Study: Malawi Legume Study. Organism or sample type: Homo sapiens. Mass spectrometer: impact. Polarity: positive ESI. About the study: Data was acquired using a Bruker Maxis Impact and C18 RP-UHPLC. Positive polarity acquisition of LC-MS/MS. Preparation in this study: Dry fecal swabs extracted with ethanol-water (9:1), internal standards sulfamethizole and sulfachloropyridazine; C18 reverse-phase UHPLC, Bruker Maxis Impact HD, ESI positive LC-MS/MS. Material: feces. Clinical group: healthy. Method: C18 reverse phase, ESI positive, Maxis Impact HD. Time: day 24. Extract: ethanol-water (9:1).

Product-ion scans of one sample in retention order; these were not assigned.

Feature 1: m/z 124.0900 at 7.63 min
- 84.048,36
- 121.965,24
- 124.088,999

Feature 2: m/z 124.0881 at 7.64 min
- 123.092,125
- 123.966,15
- 124.088,999

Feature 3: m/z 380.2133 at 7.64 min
- 174.987,214
- 189.006,292
- 203.030,357
- 338.313,221
- 338.351,208
- 339.191,441
- 339.233,272
- 341.183,266
- 357.199,999
- 358.197,240

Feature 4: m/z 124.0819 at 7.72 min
- 84.045,999
- 84.082,428

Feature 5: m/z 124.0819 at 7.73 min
- 123.092,134
- 123.976,52
- 124.087,999

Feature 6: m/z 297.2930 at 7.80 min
- 81.070,59
- 84.089,66
- 116.110,80
- 149.069,59
- 158.963,56
- 173.114,68
- 184.886,108
- 251.957,61
- 256.263,999
- 258.261,80

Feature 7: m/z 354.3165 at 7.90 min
- 75.027,108
- 80.948,105
- 90.979,176
- 113.079,152
- 147.087,105
- 313.305,114
- 317.328,105
- 331.303,999
- 333.308,114
- 354.321,210

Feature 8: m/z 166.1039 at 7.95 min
- 121.089,100
- 123.082,78
- 124.089,999
- 125.082,152
- 126.066,180
- 148.085,112
- 148.109,53
- 149.043,90
- 150.067,81

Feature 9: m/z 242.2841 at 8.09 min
- 87.976,97
- 101.055,97
- 161.106,82
- 192.874,55
- 202.992,52
- 225.106,55
- 238.978,49
- 242.288,999

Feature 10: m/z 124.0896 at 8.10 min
- 82.067,14
- 84.046,15
- 124.086,999

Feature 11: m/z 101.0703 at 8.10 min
- 98.011,106
- 101.071,999

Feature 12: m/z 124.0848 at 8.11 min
- 79.058,18
- 83.059,11
- 84.042,17
- 115.961,17
- 116.969,13
- 124.087,999

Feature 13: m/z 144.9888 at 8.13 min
- 85.038,66
- 104.046,173
- 119.976,147
- 121.965,999
- 123.962,52
- 131.960,136

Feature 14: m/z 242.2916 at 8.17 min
- 85.103,761
- 103.077,333
- 126.031,349
- 149.102,254
- 184.895,999
- 207.889,270
- 220.990,285

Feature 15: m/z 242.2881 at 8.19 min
- 85.101,999
- 174.939,723
- 184.890,654

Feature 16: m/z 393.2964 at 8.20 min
- 82.949,79
- 140.959,64
- 149.026,999
- 167.015,64
- 167.032,110
- 184.888,102
- 247.047,74
- 346.788,110
- 391.291,117
- 393.297,324

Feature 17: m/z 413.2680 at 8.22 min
- 121.103,85
- 169.033,50
- 184.074,41
- 197.043,52
- 233.113,42
- 277.901,39
- 369.197,39
- 393.911,54
- 396.361,57
- 413.265,999

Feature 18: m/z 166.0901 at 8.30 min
- 80.948,135
- 85.071,185
- 90.977,164
- 107.059,157
- 109.074,157
- 124.085,999
- 125.091,178
- 142.966,157
- 149.084,200

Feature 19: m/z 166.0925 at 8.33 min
- 107.058,89
- 124.054,54
- 124.088,999
- 125.074,203
- 137.071,83
- 150.063,49
- 151.015,80

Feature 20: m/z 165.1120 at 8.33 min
- 83.060,210
- 84.959,66
- 124.086,999
- 125.069,144
- 125.093,78
- 135.972,81
- 148.086,53

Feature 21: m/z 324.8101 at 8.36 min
- 85.084,63
- 106.066,47
- 158.955,45
- 184.888,128
- 283.937,51
- 284.211,49
- 284.294,999
- 285.294,94
- 307.139,51
- 323.106,49

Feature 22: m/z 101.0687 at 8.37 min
- 83.086,96
- 84.090,60
- 89.002,71
- 101.070,999

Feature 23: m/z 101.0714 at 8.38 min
- 83.087,45
- 101.071,999

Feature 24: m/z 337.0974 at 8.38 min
- 85.105,409
- 95.086,333
- 120.987,378
- 149.074,363
- 170.014,333
- 184.173,333
- 184.887,999
- 281.124,348
- 292.221,363
- 335.186,363

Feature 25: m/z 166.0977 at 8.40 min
- 84.045,72
- 107.054,52
- 124.086,630
- 150.064,48
- 166.098,999

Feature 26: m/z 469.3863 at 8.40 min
- 239.153,87
- 240.986,96
- 284.811,182
- 302.827,159
- 334.005,96
- 352.798,84
- 380.175,87
- 466.777,108
- 467.282,87
- 469.389,999

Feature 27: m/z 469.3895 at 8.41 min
- 90.978,103
- 134.996,116
- 183.042,145
- 184.892,109
- 190.016,122
- 190.907,129
- 264.278,106
- 284.823,186
- 452.391,135
- 469.385,999

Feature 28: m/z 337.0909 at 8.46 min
- 169.030,999
- 215.155,645
- 216.083,290
- 246.049,580
- 256.237,371
- 268.846,371
- 296.978,258
- 313.011,274
- 321.321,596
- 335.212,564

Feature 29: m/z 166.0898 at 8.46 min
- 81.043,51
- 83.058,38
- 107.062,49
- 124.087,999
- 125.082,207
- 148.085,30

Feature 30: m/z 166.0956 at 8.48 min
- 82.027,45
- 83.051,45
- 120.978,49
- 122.060,42
- 122.098,42
- 124.086,999
- 125.083,72
- 148.085,42
- 150.068,47
- 166.097,940

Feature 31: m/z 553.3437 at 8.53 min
- 298.348,107
- 352.804,59
- 384.744,31
- 550.629,999
- 551.271,33
- 551.374,419
- 551.526,35
- 551.558,54
- 551.629,629
- 551.706,183

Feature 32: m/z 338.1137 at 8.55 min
- 86.098,197
- 114.091,228
- 152.005,204
- 195.087,220
- 209.029,244
- 214.112,385
- 217.219,228
- 218.909,220
- 332.699,299
- 338.112,999

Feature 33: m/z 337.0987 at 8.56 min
- 98.088,721
- 135.008,610
- 138.903,999
- 183.182,749
- 208.911,805
- 238.028,749
- 254.249,639
- 261.145,583
- 265.106,610
- 335.223,694

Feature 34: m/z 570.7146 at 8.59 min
- 200.949,129
- 242.855,106
- 282.278,109
- 284.809,118
- 300.288,153
- 343.228,115
- 352.802,244
- 566.759,138
- 568.562,470
- 570.722,999

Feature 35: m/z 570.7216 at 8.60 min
- 233.172,54
- 282.280,52
- 300.289,97
- 336.921,57
- 401.016,49
- 429.315,64
- 525.796,50
- 567.090,52
- 568.570,145
- 570.717,999

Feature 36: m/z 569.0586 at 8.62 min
- 147.920,704
- 162.909,943
- 282.276,999
- 427.323,675
- 485.486,535
- 532.367,549
- 534.519,717
- 557.311,661
- 563.380,717
- 565.548,521

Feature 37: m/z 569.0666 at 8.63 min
- 175.134,639
- 190.902,558
- 267.851,860
- 284.812,569
- 300.291,941
- 310.312,999
- 311.313,581
- 534.524,732
- 552.533,836
- 565.563,674

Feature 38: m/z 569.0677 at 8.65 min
- 81.031,528
- 117.091,651
- 215.097,415
- 282.280,999
- 298.280,494
- 310.310,528
- 362.929,528
- 487.847,494
- 517.552,505
- 567.358,505

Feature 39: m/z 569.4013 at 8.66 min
- 81.030,585
- 117.090,999
- 157.105,657
- 205.147,557
- 215.144,642
- 247.830,913
- 546.442,699
- 554.396,571
- 566.569,885
- 567.364,657

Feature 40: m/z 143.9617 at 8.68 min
- 121.966,999
- 131.961,109

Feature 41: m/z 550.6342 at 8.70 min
- 117.089,30
- 174.092,19
- 282.267,18
- 296.315,18
- 298.345,90
- 299.728,26
- 353.811,17
- 447.720,18
- 548.482,23
- 550.628,999

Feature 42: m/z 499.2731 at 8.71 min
- 162.906,451
- 184.889,290
- 190.900,220
- 226.949,236
- 284.815,322
- 302.827,263
- 484.435,419
- 485.399,226
- 496.323,333
- 499.277,999

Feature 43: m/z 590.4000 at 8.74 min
- 82.945,129
- 233.174,141
- 264.270,121
- 273.196,178
- 288.047,121
- 310.306,238
- 486.399,123
- 587.551,999
- 588.567,319
- 590.402,709

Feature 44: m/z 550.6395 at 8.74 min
- 90.973,150
- 184.937,141
- 190.902,255
- 275.088,132
- 298.349,999
- 482.997,136
- 511.698,194
- 547.506,229
- 547.543,158
- 548.652,198

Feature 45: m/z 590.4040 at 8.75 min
- 117.091,80
- 228.821,65
- 235.210,67
- 244.119,82
- 302.207,80
- 320.863,100
- 587.440,91
- 587.549,999
- 588.552,536
- 590.401,855

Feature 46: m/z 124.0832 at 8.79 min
- 83.023,12
- 95.864,13
- 115.967,6
- 116.973,13
- 124.087,999

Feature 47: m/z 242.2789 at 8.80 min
- 85.101,364
- 184.889,999
- 186.888,212
- 207.120,353
- 228.887,353
- 230.856,200
- 233.896,400

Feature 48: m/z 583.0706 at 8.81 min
- 80.948,559
- 81.034,633
- 117.090,599
- 175.133,999
- 186.130,453
- 233.179,373
- 273.184,486
- 369.772,380
- 566.553,420
- 567.567,440

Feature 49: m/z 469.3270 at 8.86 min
- 104.993,180
- 229.020,100
- 286.806,97
- 302.822,133
- 341.312,120
- 347.341,113
- 352.798,133
- 409.303,97
- 466.449,117
- 469.327,999

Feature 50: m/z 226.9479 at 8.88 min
- 90.975,999
- 117.978,65
- 118.983,65
- 121.964,56
- 157.100,119
- 158.963,288
- 161.966,77
- 163.950,62
- 163.974,98
- 218.002,56

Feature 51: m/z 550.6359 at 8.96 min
- 137.105,14
- 140.068,11
- 216.922,20
- 244.161,12
- 298.346,144
- 299.346,14
- 300.352,12
- 344.804,12
- 402.752,13
- 550.630,999

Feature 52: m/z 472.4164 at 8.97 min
- 80.950,112
- 82.944,162
- 86.064,149
- 90.979,109
- 138.904,165
- 156.107,136
- 162.898,132
- 469.325,152
- 469.354,172
- 472.414,999

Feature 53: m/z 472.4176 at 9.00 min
- 80.947,65
- 90.099,54
- 90.981,87
- 107.966,85
- 162.910,60
- 284.816,83
- 303.797,58
- 455.388,88
- 470.327,73
- 472.415,999

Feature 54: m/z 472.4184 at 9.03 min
- 86.060,88
- 235.038,55
- 305.955,49
- 337.976,45
- 375.166,51
- 442.414,77
- 454.401,51
- 455.372,72
- 470.411,57
- 472.413,999

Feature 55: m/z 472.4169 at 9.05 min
- 135.118,52
- 155.013,45
- 163.120,47
- 226.946,41
- 284.815,89
- 306.817,40
- 412.956,51
- 416.659,47
- 470.329,55
- 472.414,999

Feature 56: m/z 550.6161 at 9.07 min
- 80.959,166
- 158.963,132
- 225.992,129
- 296.331,144
- 298.346,999
- 299.352,257
- 334.263,189
- 531.328,125
- 547.513,140
- 548.381,159

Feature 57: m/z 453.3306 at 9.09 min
- 80.945,135
- 158.964,123
- 187.014,83
- 187.038,605
- 188.040,157
- 216.914,194
- 284.811,163
- 394.446,83
- 436.419,240
- 453.335,999

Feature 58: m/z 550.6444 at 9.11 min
- 128.952,98
- 158.963,92
- 216.922,156
- 278.257,92
- 296.273,109
- 298.344,999
- 299.350,107
- 385.140,101
- 483.344,109
- 548.344,98

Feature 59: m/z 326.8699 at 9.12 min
- 90.976,996
- 158.964,999
- 184.895,103
- 190.902,84
- 194.995,84
- 220.872,95
- 256.889,84
- 261.894,120
- 279.894,226
- 284.814,106

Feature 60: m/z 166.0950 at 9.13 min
- 81.044,29
- 84.043,34
- 124.087,594
- 125.076,78
- 148.089,63
- 149.079,20
- 149.110,21
- 150.063,41
- 151.008,32
- 166.099,999

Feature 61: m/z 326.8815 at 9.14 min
- 90.977,999
- 104.009,79
- 147.098,58
- 158.963,366
- 197.085,107
- 210.881,60
- 220.861,81
- 231.132,60
- 251.003,65
- 261.894,167

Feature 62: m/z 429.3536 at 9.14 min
- 90.977,999
- 135.082,244
- 163.114,325
- 165.091,768
- 177.091,271
- 190.901,276
- 219.140,248
- 226.949,786
- 427.304,836
- 427.341,344

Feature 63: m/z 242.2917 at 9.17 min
- 85.101,999
- 90.978,365
- 142.156,292
- 175.954,292
- 184.893,280
- 195.971,280
- 217.991,317
- 222.018,341

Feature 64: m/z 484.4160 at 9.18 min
- 123.113,69
- 133.086,74
- 150.117,94
- 249.156,115
- 316.980,69
- 367.341,74
- 384.369,69
- 424.246,97
- 467.405,92
- 484.415,999

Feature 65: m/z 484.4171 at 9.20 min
- 94.065,58
- 165.076,66
- 254.035,64
- 264.268,100
- 284.815,58
- 303.233,87
- 312.041,58
- 417.008,73
- 467.395,96
- 484.415,999

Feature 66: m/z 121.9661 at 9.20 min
- 118.976,84
- 121.966,999

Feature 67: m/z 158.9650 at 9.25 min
- 90.977,999
- 117.958,55
- 135.966,87
- 144.090,44

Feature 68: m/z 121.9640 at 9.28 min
- 83.054,330
- 121.966,999

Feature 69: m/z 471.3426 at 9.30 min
- 80.948,60
- 104.009,37
- 104.993,182
- 411.295,52
- 411.327,68
- 460.831,41
- 469.231,48
- 469.264,38
- 469.317,38
- 471.344,999

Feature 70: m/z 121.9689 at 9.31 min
- 80.111,110
- 95.059,97
- 96.087,84
- 121.968,999

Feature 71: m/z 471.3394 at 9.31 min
- 104.994,174
- 170.031,23
- 226.959,34
- 361.399,30
- 374.244,37
- 411.323,39
- 429.191,24
- 469.311,26
- 469.345,27
- 471.341,999

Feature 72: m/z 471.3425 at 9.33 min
- 104.993,118
- 128.951,43
- 201.180,52
- 307.968,45
- 320.853,55
- 337.104,59
- 433.013,48
- 462.328,47
- 468.847,45
- 471.345,999

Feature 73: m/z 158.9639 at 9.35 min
- 90.977,999
- 91.983,65
- 100.110,56
- 101.115,65
- 102.091,51
- 117.957,102

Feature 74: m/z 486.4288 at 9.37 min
- 100.077,73
- 158.952,71
- 170.121,77
- 226.949,114
- 302.825,93
- 352.802,98
- 424.397,103
- 442.410,118
- 469.431,121
- 486.432,999

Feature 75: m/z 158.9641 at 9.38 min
- 90.977,999
- 117.958,57

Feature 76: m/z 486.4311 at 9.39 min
- 80.948,89
- 216.919,91
- 296.873,93
- 316.855,143
- 352.092,78
- 352.802,104
- 384.050,95
- 442.407,115
- 468.422,97
- 486.429,999

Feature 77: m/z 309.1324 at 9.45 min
- 89.053,75
- 90.972,92
- 124.123,80
- 149.091,72
- 213.982,80
- 236.121,86
- 251.140,75
- 263.149,75
- 307.161,207
- 309.133,999

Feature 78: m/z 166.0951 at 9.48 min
- 83.060,64
- 84.052,34
- 85.042,43
- 124.087,970
- 125.087,118
- 148.065,40
- 148.088,90
- 150.060,44
- 166.097,999

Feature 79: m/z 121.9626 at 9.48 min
- 103.954,135
- 114.981,108
- 121.965,999

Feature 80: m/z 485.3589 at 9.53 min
- 119.009,363
- 148.937,117
- 168.963,77
- 217.079,81
- 233.990,81
- 283.163,81
- 315.968,79
- 466.405,111
- 483.325,111
- 485.358,999

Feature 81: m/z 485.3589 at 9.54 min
- 119.008,133
- 123.040,69
- 133.017,61
- 148.934,67
- 177.105,71
- 208.895,60
- 211.027,69
- 352.799,67
- 483.263,75
- 485.355,999

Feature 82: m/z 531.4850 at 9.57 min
- 90.979,124
- 148.006,109
- 158.961,168
- 164.011,67
- 226.953,457
- 277.151,76
- 513.373,64
- 529.365,67
- 529.431,60
- 531.488,999

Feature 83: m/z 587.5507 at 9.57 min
- 80.947,51
- 259.017,43
- 285.814,34
- 295.901,48
- 313.286,37
- 352.892,41
- 490.700,31
- 584.071,73
- 585.398,60
- 587.549,999

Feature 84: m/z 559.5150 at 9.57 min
- 90.976,220
- 158.964,100
- 191.018,103
- 226.951,266
- 333.022,95
- 515.309,147
- 539.501,92
- 557.136,95
- 557.488,103
- 559.520,999

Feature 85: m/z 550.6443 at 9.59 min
- 192.023,83
- 216.924,122
- 281.310,117
- 298.349,999
- 299.343,184
- 389.969,83
- 485.372,106
- 529.485,86
- 534.418,86
- 548.497,117

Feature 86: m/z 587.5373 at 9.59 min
- 80.952,439
- 216.921,999
- 235.161,439
- 247.095,469
- 293.707,500
- 352.173,484
- 420.886,620
- 496.887,484
- 584.390,454
- 585.577,545

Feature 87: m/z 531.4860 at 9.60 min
- 90.977,45
- 158.955,21
- 226.950,129
- 261.048,13
- 294.942,31
- 362.918,26
- 436.949,13
- 529.457,15
- 529.510,13
- 531.488,999

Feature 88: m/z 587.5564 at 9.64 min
- 82.942,41
- 90.976,49
- 111.085,39
- 216.928,109
- 218.920,79
- 226.951,171
- 494.871,41
- 580.172,39
- 584.063,45
- 587.552,999

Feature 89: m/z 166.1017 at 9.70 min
- 83.060,36
- 84.045,69
- 85.049,33
- 111.093,37
- 112.112,34
- 120.963,40
- 124.086,999
- 125.081,115
- 150.053,39

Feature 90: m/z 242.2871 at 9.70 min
- 85.102,999
- 90.978,612
- 100.063,354
- 107.963,419
- 113.097,306
- 138.103,467
- 201.108,515
- 213.982,451
- 216.186,387
- 226.098,371

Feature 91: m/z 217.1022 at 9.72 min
- 80.949,191
- 90.976,180
- 148.993,66
- 155.070,76
- 160.097,73
- 170.083,90
- 171.023,83
- 215.225,66
- 217.103,999

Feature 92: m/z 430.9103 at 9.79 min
- 90.977,361
- 108.920,79
- 158.964,337
- 198.017,74
- 226.951,999
- 228.957,79
- 294.950,74
- 361.001,86
- 429.279,217
- 429.329,112

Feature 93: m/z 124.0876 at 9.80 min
- 83.061,15
- 124.087,999

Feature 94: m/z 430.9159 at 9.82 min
- 90.978,222
- 94.911,76
- 158.964,290
- 193.101,74
- 226.950,999
- 227.957,76
- 242.285,70
- 428.246,74
- 428.312,84
- 429.278,114

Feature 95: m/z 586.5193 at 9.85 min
- 216.935,490
- 225.821,271
- 226.950,384
- 264.270,225
- 352.896,351
- 450.809,225
- 452.936,258
- 538.544,271
- 565.379,232
- 586.511,999

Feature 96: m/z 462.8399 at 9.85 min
- 90.976,350
- 158.967,753
- 161.021,98
- 191.069,111
- 217.966,108
- 226.952,999
- 227.953,108
- 235.140,98
- 368.955,101
- 414.956,126

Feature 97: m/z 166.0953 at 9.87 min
- 123.093,33
- 124.087,740
- 125.072,81
- 126.093,45
- 137.106,33
- 140.072,30
- 148.094,42
- 149.080,48
- 166.097,999

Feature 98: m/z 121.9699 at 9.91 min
- 89.971,999
- 98.945,675

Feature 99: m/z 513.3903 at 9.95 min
- 147.039,190
- 158.961,163
- 175.968,152
- 195.967,163
- 216.926,152
- 226.951,264
- 229.015,171
- 269.136,132
- 382.987,128
- 513.391,999

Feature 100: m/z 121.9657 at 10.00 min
- 82.064,143
- 121.967,999
